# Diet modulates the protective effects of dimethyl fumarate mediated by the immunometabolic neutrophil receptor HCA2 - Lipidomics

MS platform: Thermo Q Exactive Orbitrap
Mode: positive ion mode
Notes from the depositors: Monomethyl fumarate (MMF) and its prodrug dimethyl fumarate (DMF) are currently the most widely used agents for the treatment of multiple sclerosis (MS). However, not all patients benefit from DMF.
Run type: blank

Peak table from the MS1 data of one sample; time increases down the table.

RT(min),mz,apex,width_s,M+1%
27.73,854.858,1.5e4,8,-
27.75,981.776,2.3e4,79,-
27.75,802.869,2.2e4,16,-
27.75,1130.791,2.0e4,15,-
27.75,645.600,1.7e4,47,-
27.75,474.403,1.7e4,11,-
27.78,1038.756,2.4e4,35,-
27.78,385.179,2.2e4,127,-
27.78,573.852,2.2e4,42,-
27.78,1022.828,2.0e4,16,-
27.78,483.460,2.0e4,12,-
27.78,1117.755,1.8e4,16,-
27.78,774.922,1.8e4,20,-
27.78,842.910,1.7e4,11,-
27.80,1328.774,2.8e4,275,-
27.80,448.917,1.8e4,18,-
27.80,614.485,1.8e4,15,-
27.80,694.624,1.6e4,15,-
27.83,1034.820,2.3e4,17,-
27.83,638.948,1.8e4,20,-
27.83,941.821,1.8e4,15,-
27.83,913.829,1.7e4,14,-
27.85,878.818,1.9e4,38,-
27.85,1052.771,1.7e4,15,-
27.85,829.858,1.6e4,8,-
27.87,1104.747,2.6e4,38,-
27.87,941.962,2.3e4,65,-
27.87,982.789,2.1e4,12,-
27.87,1003.851,2.0e4,34,-
27.87,776.805,1.7e4,16,-
27.87,584.475,1.6e4,16,-
27.87,511.474,1.6e4,11,-
27.89,1118.761,2.0e4,19,-
27.92,539.522,3.6e4,837,-
27.92,966.783,3.1e4,749,-
27.92,595.585,2.5e4,118,-
27.92,424.364,2.3e4,121,-
27.92,1314.755,2.1e4,21,-
27.92,482.406,2.0e4,79,-
27.92,1115.785,1.8e4,22,-
